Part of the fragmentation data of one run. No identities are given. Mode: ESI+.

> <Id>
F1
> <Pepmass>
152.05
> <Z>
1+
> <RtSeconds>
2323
152.048=1000
59.074=332
58.066=238
50.020=28
50.983=26
$$$$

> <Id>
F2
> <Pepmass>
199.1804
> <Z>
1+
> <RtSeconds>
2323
74.097=1000
199.181=334
100.076=329
69.071=320
111.117=178
72.045=44
159.904=43
$$$$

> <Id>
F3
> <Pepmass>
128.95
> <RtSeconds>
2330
128.954=1000
62.983=276
55.055=125
69.071=121
83.087=95
$$$$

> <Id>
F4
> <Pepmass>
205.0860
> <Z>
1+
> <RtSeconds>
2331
149.024=1000
57.071=205
116.053=121
97.535=50
97.583=50
90.396=49
65.143=42
$$$$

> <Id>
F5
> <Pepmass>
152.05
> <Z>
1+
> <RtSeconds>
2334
152.047=1000
59.074=260
58.066=239
109.102=35
99.060=34
$$$$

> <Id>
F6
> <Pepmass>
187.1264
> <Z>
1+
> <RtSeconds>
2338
88.022=1000
187.127=542
83.086=225
130.939=66
$$$$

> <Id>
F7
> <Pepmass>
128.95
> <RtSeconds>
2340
128.954=1000
62.983=256
55.055=104
112.076=83
86.097=77
$$$$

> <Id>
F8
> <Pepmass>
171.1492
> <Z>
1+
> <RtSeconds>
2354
171.150=1000
89.072=896
72.045=548
83.086=64
$$$$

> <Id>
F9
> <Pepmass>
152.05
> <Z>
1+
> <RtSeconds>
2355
152.048=1000
59.074=413
58.066=260
85.879=38
76.091=31
69.055=31
82.867=29
$$$$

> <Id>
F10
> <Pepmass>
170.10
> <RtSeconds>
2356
170.097=1000
89.072=579
72.045=238
55.472=40
75.314=32
75.601=31
51.582=29
55.155=29
$$$$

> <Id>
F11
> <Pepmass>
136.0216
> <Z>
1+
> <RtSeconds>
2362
136.022=1000
81.071=104
95.086=67
70.099=58
68.943=48
57.907=40
$$$$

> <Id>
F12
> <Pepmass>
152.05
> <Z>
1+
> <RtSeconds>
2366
152.048=1000
59.074=329
58.066=320
107.086=57
134.060=35
$$$$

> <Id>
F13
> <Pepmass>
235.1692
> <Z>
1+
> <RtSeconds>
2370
235.170=1000
128.954=160
57.071=108
117.985=61
183.198=59
70.099=59
55.060=55
$$$$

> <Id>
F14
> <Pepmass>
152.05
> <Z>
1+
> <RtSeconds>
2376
152.048=1000
59.074=261
58.066=218
109.102=39
60.028=25
$$$$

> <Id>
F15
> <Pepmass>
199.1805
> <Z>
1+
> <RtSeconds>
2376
74.097=1000
100.077=344
199.181=214
111.117=187
69.071=187
83.086=42
$$$$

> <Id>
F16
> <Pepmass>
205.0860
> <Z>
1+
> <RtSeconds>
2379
149.024=1000
57.071=239
116.053=216
77.185=59
66.434=53
96.711=51
97.696=51
56.470=50
$$$$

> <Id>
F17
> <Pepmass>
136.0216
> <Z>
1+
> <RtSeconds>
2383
136.022=1000
81.071=123
95.087=101
107.086=72
60.897=55
55.035=47
$$$$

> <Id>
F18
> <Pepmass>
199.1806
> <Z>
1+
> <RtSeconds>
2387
74.097=1000
199.182=258
111.117=239
69.071=226
100.076=195
83.086=46
$$$$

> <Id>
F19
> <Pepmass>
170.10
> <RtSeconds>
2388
170.097=1000
89.072=652
72.045=344
92.050=56
62.080=39
$$$$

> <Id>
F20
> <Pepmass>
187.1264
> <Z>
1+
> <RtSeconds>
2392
88.022=1000
187.127=448
83.086=178
130.939=45
$$$$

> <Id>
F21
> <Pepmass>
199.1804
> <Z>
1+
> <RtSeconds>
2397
74.097=1000
100.076=365
199.182=292
69.071=206
111.117=198
83.086=51
68.008=40
$$$$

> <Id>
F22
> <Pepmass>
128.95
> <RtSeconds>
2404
128.954=1000
62.983=325
55.055=101
112.076=82
83.086=71
$$$$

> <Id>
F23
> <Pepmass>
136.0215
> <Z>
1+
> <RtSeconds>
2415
136.022=1000
93.071=110
81.071=78
127.061=55
91.055=55
$$$$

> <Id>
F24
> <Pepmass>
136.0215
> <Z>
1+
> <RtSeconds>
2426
136.022=1000
93.071=119
81.071=98
95.086=65
56.891=46
$$$$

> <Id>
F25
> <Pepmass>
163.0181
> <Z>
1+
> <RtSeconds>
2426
163.019=1000
105.034=386
104.650=70
52.312=67
69.715=63
52.434=52
$$$$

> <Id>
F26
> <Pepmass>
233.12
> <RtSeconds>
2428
149.060=1000
205.123=718
233.118=294
69.034=113
144.993=59
$$$$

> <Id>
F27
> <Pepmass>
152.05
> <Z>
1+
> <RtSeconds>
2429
152.047=1000
59.074=317
58.066=222
93.070=28
135.876=22
$$$$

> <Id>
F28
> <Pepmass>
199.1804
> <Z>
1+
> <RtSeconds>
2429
74.097=1000
199.182=285
69.071=236
100.076=218
111.117=155
95.061=70
154.135=45
$$$$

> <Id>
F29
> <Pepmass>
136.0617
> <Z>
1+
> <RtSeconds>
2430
136.062=1000
95.086=17
81.071=17
107.085=14
133.952=12
67.055=11
$$$$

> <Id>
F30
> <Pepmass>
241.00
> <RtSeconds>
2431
213.993=1000
232.004=385
223.976=319
174.980=199
76.947=183
61.069=181
$$$$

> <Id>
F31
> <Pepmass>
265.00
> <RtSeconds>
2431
241.988=1000
223.977=385
256.004=276
247.132=75
70.950=59
118.867=57
55.963=46
$$$$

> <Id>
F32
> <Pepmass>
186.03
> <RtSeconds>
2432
88.022=1000
163.019=986
181.029=919
83.086=103
83.111=51
$$$$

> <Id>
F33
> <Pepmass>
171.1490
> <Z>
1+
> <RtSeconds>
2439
171.150=1000
89.072=967
72.045=403
83.086=102
$$$$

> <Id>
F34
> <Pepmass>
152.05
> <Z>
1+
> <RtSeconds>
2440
152.048=1000
59.074=298
58.066=236
149.883=15
81.071=14
51.905=13
53.923=12
$$$$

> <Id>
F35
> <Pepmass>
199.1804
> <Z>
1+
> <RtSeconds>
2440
74.097=1000
111.117=520
69.071=486
100.076=338
199.182=227
$$$$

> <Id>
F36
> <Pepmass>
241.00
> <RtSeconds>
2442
241.004=1000
213.993=266
232.004=176
223.978=130
60.045=40
232.795=24
124.941=23
127.939=22
155.048=21
118.860=21
65.984=20
$$$$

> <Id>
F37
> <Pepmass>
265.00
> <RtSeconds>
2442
241.988=1000
265.004=855
223.978=404
256.004=229
$$$$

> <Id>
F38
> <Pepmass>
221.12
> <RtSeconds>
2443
99.045=1000
221.118=241
85.029=68
108.851=61
70.094=56
$$$$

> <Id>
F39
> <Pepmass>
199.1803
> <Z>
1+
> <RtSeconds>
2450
74.097=1000
100.076=360
199.181=336
111.117=238
69.071=232
$$$$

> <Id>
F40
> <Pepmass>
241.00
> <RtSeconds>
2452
241.004=1000
213.993=234
232.003=194
223.977=123
60.045=23
233.866=18
190.876=17
85.022=16
$$$$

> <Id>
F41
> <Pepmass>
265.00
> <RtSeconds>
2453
241.988=1000
223.977=338
256.003=264
$$$$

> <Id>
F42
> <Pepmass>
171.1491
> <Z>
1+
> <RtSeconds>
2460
171.150=1000
89.072=936
72.045=496
83.086=68
$$$$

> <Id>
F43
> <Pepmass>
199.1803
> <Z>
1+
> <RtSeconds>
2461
74.097=1000
100.076=339
199.181=207
69.071=134
111.117=113
$$$$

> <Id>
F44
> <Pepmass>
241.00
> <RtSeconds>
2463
241.004=1000
213.993=261
232.004=179
223.978=104
60.045=26
212.858=19
79.902=17
61.969=16
$$$$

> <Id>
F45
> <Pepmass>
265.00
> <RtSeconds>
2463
241.988=1000
223.977=349
256.004=301
$$$$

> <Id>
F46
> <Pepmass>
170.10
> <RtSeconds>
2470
89.072=1000
170.097=731
72.045=442
83.086=56
$$$$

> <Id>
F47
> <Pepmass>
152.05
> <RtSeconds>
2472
152.048=1000
59.074=259
58.066=208
90.001=29
91.904=29
84.030=27
$$$$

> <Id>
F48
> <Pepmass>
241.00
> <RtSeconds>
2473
213.993=1000
232.004=660
223.978=390
199.871=70
234.971=64
225.950=62
159.816=60
$$$$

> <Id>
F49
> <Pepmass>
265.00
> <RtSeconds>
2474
241.988=1000
223.977=344
256.004=239
$$$$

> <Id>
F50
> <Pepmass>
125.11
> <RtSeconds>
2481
125.108=1000
111.021=300
77.064=46
$$$$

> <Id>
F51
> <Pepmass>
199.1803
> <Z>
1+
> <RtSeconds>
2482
74.097=1000
100.076=342
199.182=317
69.071=181
111.117=154
$$$$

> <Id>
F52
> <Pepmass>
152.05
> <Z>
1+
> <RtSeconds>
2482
152.048=1000
58.066=283
59.074=275
105.040=41
$$$$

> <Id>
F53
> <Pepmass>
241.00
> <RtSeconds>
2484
241.004=1000
213.992=246
232.004=242
223.978=152
196.965=21
216.233=20
85.032=19
86.925=17
$$$$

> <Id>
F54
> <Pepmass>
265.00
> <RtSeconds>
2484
241.988=1000
265.004=784
223.977=352
256.004=283
$$$$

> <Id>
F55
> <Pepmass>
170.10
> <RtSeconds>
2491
89.072=1000
170.097=947
72.045=610
83.086=97
119.946=43
$$$$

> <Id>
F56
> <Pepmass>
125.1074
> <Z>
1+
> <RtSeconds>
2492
125.108=1000
111.021=235
69.046=46
86.935=35
$$$$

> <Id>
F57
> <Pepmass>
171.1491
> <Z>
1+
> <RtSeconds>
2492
171.150=1000
89.072=920
72.045=410
83.086=120
$$$$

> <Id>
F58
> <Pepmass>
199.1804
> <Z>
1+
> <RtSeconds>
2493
74.097=1000
199.181=366
100.076=296
111.118=155
69.071=133
$$$$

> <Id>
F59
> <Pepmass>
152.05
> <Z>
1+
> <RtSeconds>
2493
152.048=1000
59.074=248
58.066=238
90.905=46
$$$$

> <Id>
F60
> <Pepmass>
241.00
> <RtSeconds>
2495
241.004=1000
213.994=237
232.004=196
223.978=136
$$$$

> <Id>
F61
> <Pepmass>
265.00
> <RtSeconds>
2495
241.988=1000
265.004=800
223.977=347
256.003=282
$$$$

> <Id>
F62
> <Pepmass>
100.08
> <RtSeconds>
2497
59.061=1000
100.076=439
83.086=134
55.055=63
60.045=55
$$$$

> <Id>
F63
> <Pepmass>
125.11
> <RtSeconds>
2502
125.108=1000
111.021=153
81.882=19
61.927=17
$$$$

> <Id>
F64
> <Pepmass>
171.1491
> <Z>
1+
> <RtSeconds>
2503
171.150=1000
89.072=930
72.045=537
83.086=108
$$$$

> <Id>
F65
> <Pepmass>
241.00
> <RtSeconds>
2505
213.993=1000
232.003=881
223.977=479
109.068=79
$$$$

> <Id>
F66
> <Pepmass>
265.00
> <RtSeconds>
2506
241.988=1000
265.004=767
223.977=362
256.004=252
$$$$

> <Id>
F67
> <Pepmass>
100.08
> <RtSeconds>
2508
59.061=1000
100.076=358
83.086=107
60.046=61
55.055=57
$$$$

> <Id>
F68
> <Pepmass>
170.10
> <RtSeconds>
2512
89.072=1000
170.097=993
72.045=510
83.086=180
$$$$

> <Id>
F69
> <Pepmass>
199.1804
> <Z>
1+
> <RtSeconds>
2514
74.097=1000
199.181=287
100.076=281
69.071=183
111.118=140
$$$$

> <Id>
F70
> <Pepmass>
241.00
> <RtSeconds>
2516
213.993=1000
232.003=765
223.978=535
161.060=131
$$$$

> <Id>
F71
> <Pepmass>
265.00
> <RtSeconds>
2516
241.988=1000
223.977=361
256.004=291
$$$$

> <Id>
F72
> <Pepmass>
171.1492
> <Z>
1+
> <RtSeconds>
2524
171.150=1000
89.072=924
72.045=423
83.086=95
$$$$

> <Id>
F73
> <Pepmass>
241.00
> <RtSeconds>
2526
213.993=1000
232.003=639
223.978=210
212.868=132
164.983=125
119.104=107
$$$$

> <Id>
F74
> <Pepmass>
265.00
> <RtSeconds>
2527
241.988=1000
265.004=827
223.977=347
256.004=282
$$$$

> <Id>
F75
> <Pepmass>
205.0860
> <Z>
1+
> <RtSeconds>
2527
149.024=1000
116.053=235
57.071=159
$$$$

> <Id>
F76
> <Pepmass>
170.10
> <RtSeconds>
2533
89.072=1000
170.097=863
72.045=550
83.086=55
149.058=41
$$$$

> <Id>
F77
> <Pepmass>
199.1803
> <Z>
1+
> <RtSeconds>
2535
74.097=1000
100.076=252
199.181=250
69.071=117
111.117=115
$$$$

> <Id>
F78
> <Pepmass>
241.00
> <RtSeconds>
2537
241.004=1000
213.993=223
223.978=167
232.003=161
75.069=39
187.225=34
51.913=29
$$$$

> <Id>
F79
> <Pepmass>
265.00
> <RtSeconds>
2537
241.988=1000
265.004=809
223.977=380
256.004=270
$$$$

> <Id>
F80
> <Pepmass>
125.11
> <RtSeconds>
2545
125.108=1000
111.021=211
71.028=38
71.032=33
$$$$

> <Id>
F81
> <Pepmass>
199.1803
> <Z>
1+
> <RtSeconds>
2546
74.097=1000
100.076=337
199.181=245
111.118=143
69.071=129
$$$$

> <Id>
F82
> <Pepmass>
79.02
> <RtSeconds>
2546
79.022=1000
63.999=829
61.012=241
$$$$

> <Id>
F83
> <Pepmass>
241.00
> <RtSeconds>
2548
241.004=1000
213.994=274
232.004=247
223.978=92
212.861=48
85.924=35
70.096=33
$$$$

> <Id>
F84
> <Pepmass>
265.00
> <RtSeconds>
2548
241.988=1000
223.977=412
256.004=265
$$$$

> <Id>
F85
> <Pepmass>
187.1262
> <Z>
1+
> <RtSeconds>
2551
88.022=1000
187.127=460
83.086=179
$$$$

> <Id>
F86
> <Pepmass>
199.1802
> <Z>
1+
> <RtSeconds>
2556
74.097=1000
199.181=250
100.076=226
69.071=118
111.117=102
$$$$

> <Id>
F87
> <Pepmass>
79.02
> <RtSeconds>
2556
79.022=1000
63.999=735
61.012=242
62.020=75
$$$$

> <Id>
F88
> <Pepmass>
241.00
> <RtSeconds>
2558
241.004=1000
213.993=265
232.004=107
223.978=102
164.839=46
101.100=45
$$$$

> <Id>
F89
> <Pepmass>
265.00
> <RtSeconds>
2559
241.988=1000
265.004=831
223.978=408
256.004=257
$$$$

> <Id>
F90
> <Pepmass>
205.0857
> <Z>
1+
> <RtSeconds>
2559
149.024=1000
57.071=190
116.053=156
$$$$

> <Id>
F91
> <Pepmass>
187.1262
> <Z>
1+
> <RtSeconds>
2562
88.022=1000
187.127=434
83.087=165
$$$$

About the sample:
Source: Sphingomonas_sp
Mass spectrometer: Q Exactive
Preparation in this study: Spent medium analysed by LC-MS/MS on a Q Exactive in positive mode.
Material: spent medium
Strain: URHD0057
Treatment: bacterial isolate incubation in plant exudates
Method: Q Exactive, positive mode, LC-MS/MS
Title: Avena isolates exudates uptake
